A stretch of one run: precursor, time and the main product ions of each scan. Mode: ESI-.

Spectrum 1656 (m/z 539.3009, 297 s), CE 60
  61.9867:52
  79.9558:90
  95.9511:19
  96.9585:100
  273.2458:13

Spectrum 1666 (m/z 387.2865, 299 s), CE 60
  79.9555:100
  90.1194:82
  271.1610:75
  336.0637:96

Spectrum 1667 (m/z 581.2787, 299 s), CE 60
  61.9868:34
  79.9558:30
  80.9637:19
  96.9586:100
  123.9664:20
  172.9654:18
  275.0058:19
  360.3617:23

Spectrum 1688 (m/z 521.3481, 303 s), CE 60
  79.9557:83
  96.9585:100
  121.9872:62
  138.9004:60
  186.7980:70
  497.9999:85

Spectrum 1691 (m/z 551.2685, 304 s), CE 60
  61.9869:31
  79.9559:100
  80.9637:8
  83.0488:15
  95.9508:15
  96.9588:75
  140.0956:9
  337.8539:7
  415.3893:7

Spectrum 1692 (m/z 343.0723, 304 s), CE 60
  51.9866:66
  59.0129:69
  86.0422:78
  91.1046:71
  92.9641:73
  138.9458:80
  141.9109:80
  254.0843:100

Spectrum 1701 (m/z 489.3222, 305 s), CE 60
  51.0433:65
  52.0573:60
  61.9866:70
  71.9136:61
  83.0487:92
  90.1100:66
  126.9035:65
  213.8411:67
  288.7635:77
  489.3223:100

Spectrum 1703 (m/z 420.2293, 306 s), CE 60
  61.9868:40
  67.9398:10
  79.9558:10
  116.0490:100
  343.6631:12
  358.4208:12

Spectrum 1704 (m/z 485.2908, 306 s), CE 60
  56.9649:50
  61.9869:68
  77.0392:59
  96.9587:100
  279.2908:71
  288.7770:59
  330.9456:61
  402.4903:72
  467.8598:71

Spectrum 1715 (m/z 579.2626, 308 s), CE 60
  56.9612:3
  61.9868:5
  71.8880:3
  73.9408:3
  79.9558:100
  80.9638:5
  83.0487:26
  95.9508:35
  96.9586:33
  163.0056:7

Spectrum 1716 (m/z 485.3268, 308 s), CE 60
  61.9870:100
  96.9587:72
  124.9175:47
  371.3159:57
  450.3006:57

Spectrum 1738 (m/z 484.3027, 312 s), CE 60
  61.9869:100
  92.3400:2
  92.3455:1

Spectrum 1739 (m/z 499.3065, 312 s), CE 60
  61.9867:100
  88.9387:47
  90.0426:56
  96.9585:70
  113.0177:58
  125.1534:58
  132.0984:47

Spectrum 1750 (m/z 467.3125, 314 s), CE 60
  53.9260:15
  55.9960:15
  57.0331:67
  58.0282:100
  61.9869:21
  64.0255:16
  79.9560:19
  96.9586:42
  257.9471:16

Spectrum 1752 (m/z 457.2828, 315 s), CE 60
  96.9583:78
  166.9085:73
  214.2546:70
  444.9690:100

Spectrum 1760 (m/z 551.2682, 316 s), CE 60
  61.9868:7
  79.9560:100
  80.9638:3
  83.0488:20
  95.9509:33
  96.9587:48
  163.0059:12
  317.3736:3

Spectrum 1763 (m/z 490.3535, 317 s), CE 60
  61.9869:21
  116.0704:100
  187.1665:18
  223.8691:19

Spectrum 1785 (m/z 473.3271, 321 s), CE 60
  79.2276:15
  92.3417:81
  473.3285:100

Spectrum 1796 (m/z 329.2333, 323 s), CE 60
  73.2762:78
  80.9873:90
  104.2496:95
  144.2608:100
  191.0869:94
  271.3507:82

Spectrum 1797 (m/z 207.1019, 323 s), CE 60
  61.9869:100
  65.0383:10
  71.0646:10
  79.0292:10
  81.0332:13
  149.0595:19
  163.8235:12
  177.0549:23

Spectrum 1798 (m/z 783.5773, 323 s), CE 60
  57.9083:70
  63.0013:70
  267.2384:76
  521.2422:100

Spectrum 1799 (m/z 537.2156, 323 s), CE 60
  61.9868:46
  64.0092:9
  79.9560:83
  85.9107:10
  96.9586:100
  138.8336:10
  364.2521:13
  391.2862:17
  434.2364:14
  506.3762:12

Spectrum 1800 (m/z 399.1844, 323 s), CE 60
  79.9559:100
  80.9635:6
  95.9507:11
  96.9573:5
  245.8986:5
  310.7914:4
  383.8526:6

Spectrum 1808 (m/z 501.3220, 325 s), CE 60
  61.9868:100
  74.0297:45
  112.8662:50
  162.9310:46
  212.9806:50

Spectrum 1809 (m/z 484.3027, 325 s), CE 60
  61.9869:100
  79.9556:4
  96.9587:6
  164.9305:5
  187.1069:5
  202.8514:5
  258.8261:4
  459.5277:5

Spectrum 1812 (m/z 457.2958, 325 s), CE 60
  55.0173:65
  61.9870:63
  66.0517:48
  73.0280:100
  96.9586:72
  307.8324:69

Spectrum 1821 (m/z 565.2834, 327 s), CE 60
  50.9875:13
  53.0428:13
  61.9868:55
  79.9559:100
  96.9586:79
  339.7092:15
  521.0721:19

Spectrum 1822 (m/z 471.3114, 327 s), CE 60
  61.9868:100
  96.9585:98
  189.0336:23
  344.7292:21

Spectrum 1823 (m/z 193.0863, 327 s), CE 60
  61.9869:84
  75.9799:8
  149.1423:10
  156.8781:9
  177.0548:100
  193.0857:40

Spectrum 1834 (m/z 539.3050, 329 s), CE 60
  61.9869:20
  65.0036:2
  79.9559:20
  96.9587:100
  98.9545:3
  171.8658:2

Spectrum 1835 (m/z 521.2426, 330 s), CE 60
  61.9869:100
  67.0782:14
  69.0331:17
  79.9558:30
  96.9586:61
  102.9783:16
  143.0022:22
  174.7994:17
  197.8841:17
  510.1497:20

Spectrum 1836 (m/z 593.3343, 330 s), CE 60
  59.0124:78
  61.9866:70
  71.0857:78
  79.9557:81
  134.0961:91
  145.1160:84
  197.0054:73
  268.2168:90
  486.0092:90
  536.8108:100
  567.3077:92
  579.5507:86

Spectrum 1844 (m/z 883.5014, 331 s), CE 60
  70.4820:16
  78.3991:16
  92.3419:100
  143.2731:15
  155.1413:17
  174.6889:17
  188.2829:20
  312.3977:16
  355.8296:19
  521.3972:18

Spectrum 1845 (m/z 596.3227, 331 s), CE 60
  61.9868:19
  64.0566:11
  78.9809:11
  104.0490:14
  118.0287:15
  131.0363:10
  132.0441:63
  144.0444:17
  147.0320:13
  160.0395:100
  162.0542:19
  190.1165:10
  262.1663:11
  346.3053:11
  389.9146:13

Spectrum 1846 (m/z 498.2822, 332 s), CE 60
  61.9869:100
  79.9559:2

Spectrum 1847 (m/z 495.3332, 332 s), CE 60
  61.9868:61
  79.9558:88
  81.9576:49
  96.9585:100
  132.0982:60
  237.2139:59
  303.1205:52
  339.0874:54
  373.0445:56
  380.0018:53

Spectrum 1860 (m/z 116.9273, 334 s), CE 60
  57.8147:5
  58.2650:4
  67.4344:5
  70.7943:5
  92.3426:6
  98.9725:5
  99.9245:100
  116.9272:11

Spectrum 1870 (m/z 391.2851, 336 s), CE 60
  51.2992:7
  58.1232:8
  60.2912:8
  64.6161:8
  97.1617:11
  391.2848:100

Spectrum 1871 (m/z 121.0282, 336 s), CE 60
  56.3265:42
  63.9609:56
  65.6691:45
  65.8005:47
  79.0097:49
  92.3402:100
  92.3456:95
  114.7214:53
  121.0278:97

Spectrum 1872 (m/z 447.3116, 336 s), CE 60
  96.9586:100
  119.0258:66
  155.0504:79
  270.7790:66

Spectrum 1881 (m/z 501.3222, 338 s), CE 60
  61.9867:100
  79.9557:70
  80.9636:51
  83.0485:60
  96.9588:57
  138.1811:47
  189.0812:45
  285.2890:48
  392.1428:42
  435.8474:56
  501.3221:77

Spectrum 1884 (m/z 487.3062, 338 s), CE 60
  60.9914:4
  69.0331:4
  79.9559:11
  96.9587:100

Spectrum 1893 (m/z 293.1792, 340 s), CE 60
  60.0790:1
  79.9558:18
  95.9509:5
  96.9587:100
  101.8533:1
  253.3035:1

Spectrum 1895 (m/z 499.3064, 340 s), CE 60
  61.9869:100
  79.9560:32
  80.9636:22
  83.0489:8
  96.9586:9
  113.8789:4

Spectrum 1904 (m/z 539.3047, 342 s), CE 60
  51.8946:1
  57.9612:1
  61.9869:7
  79.9558:22
  80.9637:5
  81.9519:1
  83.0487:5
  95.9507:7
  96.9586:100
  98.9545:6
  102.1225:1
  359.1843:1
  509.2492:1
  539.2986:2

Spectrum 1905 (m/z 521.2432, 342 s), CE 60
  50.9775:21
  61.9870:49
  79.9559:100
  80.9634:33
  96.9586:96
  180.0076:21
  521.2509:32

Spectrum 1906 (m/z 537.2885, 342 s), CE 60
  58.0046:2
  59.0123:1
  61.9868:5
  68.0470:1
  74.9522:1
  79.9559:33
  80.9636:5
  95.9509:14
  96.9587:100
  391.2851:2
  445.2035:2
  507.2437:1
  537.2869:6

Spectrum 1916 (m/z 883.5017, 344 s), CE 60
  103.9186:97
  132.0707:85
  292.0950:83
  528.2648:90
  603.8710:89
  873.6140:100

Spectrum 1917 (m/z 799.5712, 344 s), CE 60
  194.0836:83
  344.2297:95
  541.2673:89
  662.8508:100

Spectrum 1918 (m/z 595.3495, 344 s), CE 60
  59.0123:98
  61.9869:14
  79.9557:7
  94.0647:35
  95.0361:8
  96.0802:10
  106.0646:11
  108.0804:8
  120.0807:10
  124.0755:34
  134.0964:100
  151.0455:6
  160.0388:14
  203.9742:6
  259.1801:7
  351.4272:7
  521.2448:7
  566.8481:7

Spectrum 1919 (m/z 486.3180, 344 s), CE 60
  61.9869:100
  92.3430:3

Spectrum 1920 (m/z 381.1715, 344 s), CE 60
  79.9559:100
  80.9636:16
  96.9589:7
  105.0569:4
  141.0260:4
  317.8773:3

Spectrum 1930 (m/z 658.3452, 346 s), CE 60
  61.9869:100
  92.3399:2

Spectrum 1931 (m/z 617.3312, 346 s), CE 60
  59.0122:18
  61.9868:44
  76.9212:20
  106.0651:25
  108.0806:29
  120.0805:100
  132.0812:26
  134.0959:45
  154.8523:20
  157.8742:20
  506.3535:20
  514.2828:21
  525.8051:25

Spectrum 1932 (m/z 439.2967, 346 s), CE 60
  58.0831:73
  61.9868:100
  66.0569:61
  84.0908:64
  96.9588:67
  129.0953:75
  193.0108:76
  306.7464:76
  339.1121:81
  389.7205:94
  401.9859:83

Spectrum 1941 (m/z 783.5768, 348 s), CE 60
  57.2929:17
  60.1029:18
  78.4627:19
  85.4908:22
  86.4928:21
  89.8238:20
  90.9292:20
  92.3398:100
  92.3460:44
  107.2413:26
  129.3403:23
  391.2843:47

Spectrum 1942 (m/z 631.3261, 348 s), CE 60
  55.9714:34
  61.9870:73
  94.9109:42
  134.0962:100
  336.7369:40
  450.9270:41
  584.1948:48

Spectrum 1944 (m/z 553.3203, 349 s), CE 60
  59.8911:3
  61.9870:27
  79.9558:21
  80.9635:5
  96.9587:100
  130.9016:4
  137.9114:4
  212.8688:4
  309.9155:4
  521.2892:4

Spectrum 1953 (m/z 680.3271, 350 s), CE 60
  61.9870:100
  191.8437:9
  312.9949:10
  421.2333:11

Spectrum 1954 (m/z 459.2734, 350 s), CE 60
  61.9870:78
  66.9270:72
  219.1394:89
  365.2004:100

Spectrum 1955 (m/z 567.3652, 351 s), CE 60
  61.9869:100
  74.9042:3
  96.9591:4
  130.1022:3
  554.4103:3
  561.8185:3

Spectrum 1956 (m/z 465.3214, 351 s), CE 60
  57.0332:68
  96.9586:100
  230.7561:36
  461.2828:40

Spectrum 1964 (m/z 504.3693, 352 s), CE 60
  61.9868:8
  130.0860:100
  198.1734:5
  202.9584:4
  258.0273:5
  368.8360:4
  401.9993:4
  412.6834:4
  504.3700:6

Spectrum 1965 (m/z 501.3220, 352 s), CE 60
  61.9868:49
  71.0486:55
  83.8915:42
  96.9588:100
  98.0261:43
  172.9828:47
  174.9172:47
  259.7516:49

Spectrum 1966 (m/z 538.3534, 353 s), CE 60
  61.9868:8
  72.0075:28
  75.0586:4
  79.9558:40
  80.9638:5
  95.9509:8
  96.9587:100
  108.0607:4
  147.0441:31
  164.0703:7
  244.9588:4
  427.8192:4

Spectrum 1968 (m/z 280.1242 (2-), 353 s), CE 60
  52.7630:4
  55.9769:4
  58.1375:5
  61.0170:4
  64.9973:4
  79.9558:27
  95.9510:10
  96.9588:100
  100.5065:5
  125.6611:5
  140.9328:4
  249.0424:5
  258.0265:5
  300.9810:5
  306.5358:6
  414.0261:6
  431.3227:5

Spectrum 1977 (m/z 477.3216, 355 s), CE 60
  69.0648:59
  79.9557:100
  110.0359:68
  121.0553:68
  295.0475:95

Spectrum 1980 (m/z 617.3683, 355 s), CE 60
  50.9032:9
  59.0123:100
  61.9868:19
  62.0676:12
  66.0782:11
  70.0007:12
  71.0121:14
  74.0339:10
  94.8824:11
  262.3291:12
  272.2132:13
  486.4403:15

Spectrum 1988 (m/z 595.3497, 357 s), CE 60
  59.0123:75
  61.9873:11
  96.0802:12
  96.9588:15
  127.9925:14
  134.0966:100
  513.0969:14

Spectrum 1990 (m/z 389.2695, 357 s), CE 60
  61.1835:12
  83.0222:13
  86.2087:12
  88.5497:12
  92.3410:29
  92.6337:14
  141.3160:13
  162.8144:14
  389.2683:100

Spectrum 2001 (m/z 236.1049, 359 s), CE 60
  57.9102:9
  136.0518:14
  145.9032:10
  148.0517:100
  177.0912:26

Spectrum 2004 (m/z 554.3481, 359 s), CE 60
  60.8978:11
  61.9868:56
  72.0076:21
  79.9559:20
  93.0329:18
  95.9512:21
  96.9585:24
  119.0490:100
  340.6556:11
  392.7771:11
  436.9575:13

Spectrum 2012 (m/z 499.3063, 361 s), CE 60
  56.7413:16
  59.8531:18
  64.5925:17
  92.3436:100
  98.6849:19
  121.0653:25
  157.6843:19
  346.4406:21
  499.3069:28

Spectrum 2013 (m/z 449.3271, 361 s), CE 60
  52.0524:66
  57.0331:70
  225.7561:70
  449.3236:100

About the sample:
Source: Rattus norvegicus
Acquired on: Thermo Q Exactive Orbitrap
Sample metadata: material: feces; health: CCl4-induced liver fibrosis; treatment: Rhododendron molle extract; time: 2 weeks; dose: 0.07875 g/kg body weight; chromatography: Reversed phase; ACQUITY UPLC HSS T3 (100 x 2.1mm, 1.8um)
Dataset: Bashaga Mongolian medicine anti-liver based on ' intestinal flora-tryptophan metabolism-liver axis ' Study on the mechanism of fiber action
